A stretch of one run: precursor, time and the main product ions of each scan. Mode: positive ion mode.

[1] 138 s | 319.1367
261.1288	18.9
319.1357	100.0

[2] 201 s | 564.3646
89.0599	54.7
103.0405	60.5
131.0713	26.6
133.0879	100.0
134.0920	17.8
159.0641	18.5
177.1107	32.5

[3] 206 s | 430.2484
99.0442	4.3
102.0919	4.0
115.0402	9.8
123.1173	14.6
159.0667	26.7
160.0709	3.2
216.1248	100.0
217.1272	14.5
242.1411	6.5
430.2490	8.7

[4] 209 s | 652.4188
89.0610	26.3
90.0652	6.2
131.0718	8.0
133.0870	100.0
134.0881	6.9
175.1008	4.0
177.1125	36.1
178.1169	6.0
221.1381	9.1
265.1671	6.4
441.2730	4.0
635.3940	25.8
636.4010	9.2
652.4207	13.8

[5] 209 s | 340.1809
251.0804	85.0
337.6680	100.0
340.1831	92.5

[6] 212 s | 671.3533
613.3473	3.6
669.3546	3.8
671.3523	100.0

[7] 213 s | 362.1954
93.0720	29.0
245.0717	32.3
251.0802	40.1
277.0982	28.6
337.6714	30.0
359.6882	48.8
360.1847	48.8
362.1973	100.0

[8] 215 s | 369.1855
247.0841	43.4
276.4870	43.4
288.4873	37.7
297.4838	52.6
367.1330	38.2
369.1876	100.0

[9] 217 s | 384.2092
131.0033	14.3
133.0850	14.9
189.0443	13.1
234.0742	12.3
251.0863	20.5
277.0970	21.3
359.6920	14.8
381.7010	44.3
382.2020	15.1
384.2069	100.0

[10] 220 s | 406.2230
89.0626	8.3
144.0788	5.6
174.0746	4.5
177.1147	5.6
196.0871	5.7
207.0571	4.9
233.0697	7.1
241.1176	3.5
246.1872	15.7
251.0842	10.7
277.0986	5.6
321.1247	4.2
337.2099	6.0
381.7035	4.3
403.2128	16.2
403.7177	19.8
404.2171	5.1
406.2223	100.0

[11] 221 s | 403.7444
89.0620	36.7
133.0875	39.8
174.0743	20.3
196.0873	35.1
207.0568	42.2
221.1133	39.3
224.1290	100.0
227.1027	21.1
233.0760	44.5
240.1140	22.9
251.0782	28.9
277.1014	61.7
315.1622	33.6
337.2107	28.4
381.2032	50.0

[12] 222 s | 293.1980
72.0830	22.6
157.0544	7.6
175.0682	4.3
189.0807	6.4
193.0788	4.2
193.1247	10.0
194.0887	10.9
202.1291	7.3
207.0919	8.3
211.1353	3.6
212.0983	44.4
213.1025	7.2
230.1090	100.0
231.1119	8.1
239.1107	4.0
248.1195	82.3
249.1202	8.7
257.1213	12.1

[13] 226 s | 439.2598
80.0573	7.5
89.0617	63.6
102.0701	17.6
124.0839	16.0
133.0884	100.0
144.0786	26.5
146.0967	8.5
177.1153	54.5
178.1159	11.7
221.1442	13.0
422.2552	10.1
436.2008	8.0
436.2626	13.3
437.2381	17.1

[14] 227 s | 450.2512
89.0612	5.0
133.0869	7.0
144.0808	3.8
161.0671	2.7
177.1132	3.5
196.0874	3.3
207.0558	2.2
218.1034	3.0
233.0733	2.6
251.0847	2.7
277.0986	3.5
425.2328	4.1
425.7349	2.8
447.2406	35.3
447.7428	21.3
448.2464	6.4
448.7432	2.7
450.2513	100.0

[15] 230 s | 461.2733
87.0455	7.7
89.0623	63.2
102.0692	13.0
124.0829	10.0
133.0883	100.0
134.0901	8.9
144.0790	23.4
166.0888	5.9
177.1160	41.2
178.1152	7.4
221.1406	6.6
251.0797	5.8
287.1582	6.4
318.2089	11.2
347.1658	6.1
375.2039	7.1
458.2459	9.3
458.7483	6.8

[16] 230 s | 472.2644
89.0627	2.0
133.0860	4.7
144.0795	6.4
166.0954	1.8
172.1341	1.6
177.1138	2.1
183.0792	1.3
221.1485	1.5
240.1126	2.0
251.0866	2.1
262.1300	1.4
277.0985	2.9
300.1882	1.3
469.2546	32.4
469.7563	17.7
470.2601	5.6
472.2656	100.0

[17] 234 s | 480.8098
89.0621	30.8
124.0813	9.8
129.0531	6.5
133.0883	37.3
155.0993	6.8
177.1152	13.3
221.1378	5.6
314.2143	9.2
332.2267	12.1
460.2805	7.5
465.2653	5.3
478.2871	100.0
479.2502	26.7
479.2882	29.9

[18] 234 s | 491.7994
89.0615	39.6
103.0415	35.0
133.0879	100.0
177.1128	21.2
229.0805	16.8
277.1003	16.0
332.2253	17.8

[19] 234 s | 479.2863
87.0476	13.9
89.0624	54.2
102.0702	12.0
103.0417	24.6
111.0745	13.9
124.0836	31.3
133.0870	33.9
177.1172	14.5
314.2162	28.9
318.1681	18.6
332.2317	32.4
479.2920	100.0

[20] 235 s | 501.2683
89.0614	17.4
90.0637	2.7
103.0400	5.1
133.0887	36.5
134.0878	3.0
144.0779	5.6
146.0429	3.7
146.0980	4.1
168.0562	3.7
177.1135	12.3
181.0638	6.4
203.0772	3.5
221.1421	4.1
225.0908	4.1
472.2603	6.2
498.3072	3.0
499.2370	2.6
501.2684	100.0

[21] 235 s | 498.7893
80.0565	6.8
89.0614	13.2
102.0673	6.0
103.0404	12.7
133.0867	23.5
155.0481	6.4
168.0548	6.9
177.1156	7.6
181.0637	11.8
203.0770	15.9
300.2056	14.1
332.2282	47.7
333.2323	13.1
350.2385	6.0
464.2760	12.3
472.2643	5.7
496.2992	100.0
497.2376	6.0

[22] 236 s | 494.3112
58.0441	19.8
89.0627	84.2
102.0697	33.8
103.0430	16.0
124.0839	37.1
133.0871	80.7
177.1159	53.4
300.2054	18.3
318.2191	13.0
332.2267	100.0
333.2338	35.9
350.2339	15.8
464.2717	29.5
465.2611	15.2
492.3090	53.0

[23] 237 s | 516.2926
89.0612	6.6
133.0880	11.0
144.0783	3.6
177.1162	10.1
188.1046	2.5
240.1155	2.7
513.2867	18.6
513.7852	8.9
514.2853	5.8
516.2918	100.0

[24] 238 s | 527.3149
87.0468	13.0
89.0620	62.2
90.0647	8.2
102.0679	12.0
124.0810	7.6
133.0881	100.0
134.0902	7.0
144.0787	16.4
166.0908	14.6
177.1146	50.0
188.1024	7.0
221.1429	15.7
277.0998	8.7
283.1772	7.5
507.2859	7.8
524.2866	29.5
524.7933	7.7
525.2910	12.3

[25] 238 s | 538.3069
89.0616	2.7
133.0885	6.3
144.0785	2.6
166.0945	1.5
177.1143	3.4
188.1038	0.9
218.1013	1.9
221.1447	1.0
251.0841	1.3
277.1004	1.1
494.2739	0.8
513.2791	1.2
513.7823	0.9
535.2963	13.3
535.7990	7.5
536.3032	3.2
536.8051	1.4
538.3065	100.0

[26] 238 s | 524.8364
87.0482	6.7
89.0624	38.2
102.0709	8.2
124.0827	10.5
131.0705	6.7
133.0885	57.2
144.0795	8.9
146.0947	4.9
166.0918	6.5
177.1148	14.7
221.1378	9.6
435.2218	6.6
522.7924	6.4
523.2826	100.0

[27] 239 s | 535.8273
89.0626	51.1
133.0896	100.0
144.0795	21.8
166.0947	36.9
177.1140	46.6
240.1183	20.7
277.1057	21.8
365.1530	16.4
534.2751	16.4

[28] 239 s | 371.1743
146.0428	5.1
147.0426	6.0
163.0303	6.1
181.0378	8.3
181.1258	6.4
196.0895	6.3
233.0744	8.1
241.0771	7.1
259.0904	17.1
260.0945	8.2
277.0997	22.5
278.1150	7.2
371.1750	100.0

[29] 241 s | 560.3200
89.0620	20.0
102.0686	5.7
103.0425	3.8
124.0824	6.7
133.0885	25.1
144.0802	7.5
177.1154	10.0
210.1869	3.2
221.1392	3.3
261.1098	3.6
277.0996	3.6
299.1251	3.8
317.1339	3.7
557.3172	16.6
557.8096	7.9
558.3130	4.3
558.8120	3.6
560.3187	100.0

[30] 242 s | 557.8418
80.0574	12.1
87.0457	14.3
89.0609	79.7
102.0704	20.1
103.0422	31.6
124.0838	30.4
131.0725	9.6
133.0884	100.0
144.0773	17.2
151.0686	24.6
155.1036	15.1
175.0956	9.5
177.1153	47.0
188.1067	10.9
210.1184	9.7
317.1346	13.7
555.3194	12.2

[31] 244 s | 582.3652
73.0301	7.4
80.0586	18.0
87.0481	25.2
89.0623	100.0
102.0696	31.3
103.0410	20.9
124.0841	31.5
131.0740	8.5
133.0874	94.6
134.0894	18.3
146.0965	18.0
151.0661	8.1
155.1015	19.2
177.1145	41.8
221.1458	7.4
579.3150	11.1
579.8325	10.8
580.3277	11.4

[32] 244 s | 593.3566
73.0327	7.3
87.0467	8.2
89.0620	64.1
102.0687	22.1
124.0826	7.5
131.0699	12.8
133.0877	100.0
144.0796	23.0
166.0900	22.6
177.1153	54.7
178.1203	8.1
188.1050	10.5
221.1403	16.3
569.3244	7.4
589.8258	57.7
590.3273	55.4
590.8265	21.2
591.3410	13.7

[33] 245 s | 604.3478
89.0626	3.2
133.0881	7.0
144.0796	4.8
166.0938	3.2
177.1138	3.6
188.1062	0.9
199.0974	0.7
221.1426	1.2
579.3367	0.9
601.3388	11.5
601.8388	7.7
602.3403	3.9
604.3486	100.0

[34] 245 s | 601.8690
87.0471	19.0
89.0616	85.3
131.0704	13.7
133.0882	100.0
144.0784	73.7
166.0896	17.8
177.1143	82.4
178.1178	18.8
188.1068	39.7
210.1223	20.0
221.1408	18.5
598.3354	15.6
599.3537	13.2
600.3157	28.9

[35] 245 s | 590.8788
89.0609	27.4
117.0949	5.5
124.0849	7.3
133.0882	59.0
144.0770	12.8
146.0980	4.3
155.1036	7.9
166.0933	9.0
177.1148	28.6
202.1124	4.8
255.0971	4.3
287.1490	4.3
525.3071	5.5
560.3193	6.1
560.8185	6.8
569.3322	5.3
588.3334	6.0
589.3241	100.0

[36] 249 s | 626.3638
89.0623	9.6
102.0697	4.7
133.0885	16.7
177.1148	5.0
394.9860	3.5
540.0200	3.3
541.0217	9.1
559.0295	3.7
622.0415	5.5
623.0445	100.0
624.0453	29.1
626.3556	18.3

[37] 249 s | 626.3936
89.0614	6.3
102.0704	3.1
103.0409	3.2
124.0833	4.0
133.0888	8.6
177.1168	4.6
323.1527	3.0
478.9998	3.2
540.0183	3.2
541.0162	11.4
559.0355	5.5
622.0419	4.9
623.0455	100.0
624.0487	27.0

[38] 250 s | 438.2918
89.0621	5.9
144.0773	3.7
161.0673	3.1
207.0591	4.8
233.0786	3.6
246.2285	5.9
251.0877	3.0
274.2220	92.1
275.2229	14.4
277.1024	3.4
292.2291	6.9
418.2655	4.2
420.2822	5.4
436.2778	4.4
438.2954	100.0

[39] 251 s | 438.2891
89.0616	7.2
133.0884	5.9
168.0581	8.0
177.0587	3.0
177.1139	3.3
225.0760	3.7
243.0936	3.2
246.2289	3.3
274.2211	55.3
275.2238	11.5
292.2301	14.2
418.2691	4.5
436.2689	4.1
438.2940	100.0

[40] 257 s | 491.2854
80.0565	33.7
87.0461	15.2
89.0616	53.2
102.0695	21.0
124.0830	19.8
133.0873	100.0
144.0771	17.6
146.0401	17.3
161.0690	15.3
166.0898	15.8
177.1153	31.2
207.0588	18.0
221.1378	13.6
331.2234	13.3
346.2378	33.8
481.2689	14.5
488.9306	24.3
489.2630	13.7

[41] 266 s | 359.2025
111.0423	3.3
255.1538	5.5
313.1974	32.8
314.1994	3.8
359.2023	100.0

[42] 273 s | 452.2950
111.0430	2.4
236.1578	4.8
237.1647	3.0
288.2275	58.4
289.2333	10.8
306.2399	7.7
307.2398	2.7
450.2833	6.6
452.2962	100.0

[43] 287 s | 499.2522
231.0907	5.7
251.0892	3.7
257.1005	5.5
269.1018	21.1
287.1136	60.4
288.1187	4.8
305.1237	100.0
306.1253	14.2
323.1367	11.4
497.2310	3.3
497.2668	8.1
497.3308	4.1
499.2517	12.1

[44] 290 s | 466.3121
274.2529	3.0
302.2446	45.0
303.2466	8.3
320.2545	11.9
321.2606	3.6
466.3099	100.0

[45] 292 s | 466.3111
274.2494	3.6
302.2448	41.4
303.2494	12.9
320.2560	7.2
321.2527	2.0
466.3115	100.0

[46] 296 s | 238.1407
109.0639	9.5
119.0839	5.8
121.0881	3.4
136.1106	25.8
137.0943	4.5
148.0741	18.4
149.0804	3.2
150.1258	6.8
178.1201	100.0
179.1225	9.9
238.1410	10.2

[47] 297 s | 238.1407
108.0794	4.2
109.0637	8.9
119.0846	6.2
121.0868	4.2
136.1103	30.0
137.0924	5.2
148.0736	24.5
149.0790	4.1
150.1245	5.3
178.1204	100.0
179.1234	9.2
238.1408	9.9

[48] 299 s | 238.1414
109.0632	5.7
119.0836	6.2
135.1015	4.0
136.1103	34.3
137.0954	4.5
148.0744	21.5
149.0783	3.9
150.0881	3.3
150.1237	6.8
162.0870	3.8
178.1200	100.0
179.1232	9.4
238.1407	13.0

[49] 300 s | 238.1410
109.0640	10.7
119.0843	6.2
121.0871	3.9
136.1106	29.7
137.0937	3.3
148.0743	16.7
149.0790	3.1
150.1250	5.3
178.1204	100.0
179.1234	8.6
238.1410	9.4

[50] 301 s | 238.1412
108.0800	3.5
109.0639	11.5
119.0846	6.4
121.0867	3.2
136.1105	28.8
137.0946	3.6
148.0730	18.2
149.0792	4.9
150.1261	6.6
162.0905	4.7
178.1206	100.0
179.1245	8.4
238.1409	7.5

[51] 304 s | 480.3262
288.2654	5.2
316.2604	81.8
317.2574	10.7
334.2670	8.0
477.2411	6.3
478.2459	5.5
480.3271	100.0

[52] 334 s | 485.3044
109.0986	2.9
260.1402	2.7
482.2751	3.7
483.2859	11.0
485.3025	100.0

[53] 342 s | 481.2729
251.1391	10.3
260.1455	15.6
355.2135	11.7
479.2532	8.0
481.2725	100.0

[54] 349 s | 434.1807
107.0845	26.7
119.0843	100.0
120.0873	12.0
129.0527	5.4
135.0788	72.3
136.0812	5.8
142.9988	4.5
153.0295	7.5
161.0105	4.3
166.0371	12.8
169.0500	3.8
175.0415	7.9
178.0542	5.2
185.0107	3.9
203.0211	4.6
233.0726	7.2
300.1085	4.5
303.1159	9.3

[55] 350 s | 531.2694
118.0855	6.8
119.0841	100.0
120.0860	10.9
133.0626	6.7
135.0771	8.1
263.1232	11.3
437.1906	10.6

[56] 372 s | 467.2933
305.1632	2.3
464.2731	4.5
465.2806	16.4
467.2931	100.0

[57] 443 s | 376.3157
339.2134	5.3
343.2177	5.8
355.2130	14.1
357.2277	8.6
373.2224	17.2
374.2212	4.8
376.3143	100.0

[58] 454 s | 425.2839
221.0313	5.1
239.0401	3.6
281.1353	4.5
313.2011	4.3
331.2134	11.1
339.2185	3.8
355.2175	4.5
365.1896	12.0
422.2710	3.0
425.2841	100.0

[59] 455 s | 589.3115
161.0580	27.8
162.0643	3.9
175.1091	5.6
177.0883	3.6
205.0836	21.6
213.0864	4.0
217.1196	33.7
218.1212	6.1
261.1457	29.0
262.1468	3.3
269.1517	100.0
270.1554	23.1
311.1588	5.1
325.2145	15.9
326.2149	3.3

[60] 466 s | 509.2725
80.9492	3.7
339.2180	4.8
453.2131	13.0
509.2737	100.0

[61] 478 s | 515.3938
112.0274	16.8
131.0001	8.7
149.0114	10.3
167.0195	8.9
223.0462	28.0
231.1413	43.5
240.1446	13.5
295.1924	6.3
313.2022	20.1
313.2710	6.8
331.2122	42.8
332.2162	9.7
350.2559	100.0
350.7565	40.2
351.2569	10.3
387.2377	21.3
388.2422	6.4
405.2510	9.6

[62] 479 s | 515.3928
112.0281	16.9
131.0014	12.7
149.0105	31.2
167.0207	12.0
223.0473	43.2
231.1400	66.9
240.1479	16.8
313.2008	25.6
313.2673	10.4
331.2134	63.3
332.2133	9.3
349.2267	8.5
350.2548	100.0
350.7566	47.3
351.2547	20.6
363.1637	11.1
387.2422	35.2
388.2351	8.4

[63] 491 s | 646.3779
161.0584	18.8
175.1106	5.5
177.0893	4.4
217.1205	100.0
218.1237	14.6
261.1464	50.2
262.1501	7.5
325.2139	85.7
326.2175	19.9
367.2243	5.6

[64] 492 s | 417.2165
98.9750	3.6
325.2135	100.0
326.2171	25.9
327.2200	3.6

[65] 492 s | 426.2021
325.2143	100.0
326.2168	24.5
327.2194	4.8
338.0954	12.2
339.0914	3.7
340.0906	4.8
342.0842	3.4

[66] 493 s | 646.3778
161.0581	20.6
175.1101	6.8
177.0893	4.6
205.0841	3.3
217.1205	100.0
218.1237	14.6
261.1464	54.4
262.1499	9.2
325.2139	94.1
326.2174	21.3
367.2240	5.9

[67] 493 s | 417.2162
98.9750	3.2
325.2135	100.0
326.2180	25.0

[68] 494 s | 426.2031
309.1815	3.0
325.2140	100.0
326.2162	26.8
327.2190	3.8
338.0924	10.7
339.0903	6.1
340.0962	5.4
342.0888	4.0
358.0675	4.6
398.1003	3.1

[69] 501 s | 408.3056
81.0178	9.9
94.0256	14.8
108.0390	8.1
122.0580	4.9
127.0229	3.8
136.0716	11.1
150.0864	14.2
164.1033	12.1
178.1181	26.3
192.1336	10.5
206.1493	14.0
221.1743	7.0
236.1532	4.6
248.1631	7.3
250.1749	100.0
251.1799	10.6
266.1707	29.8
267.1666	4.3

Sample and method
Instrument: impact
Method: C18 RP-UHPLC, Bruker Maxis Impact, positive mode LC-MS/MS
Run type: blank
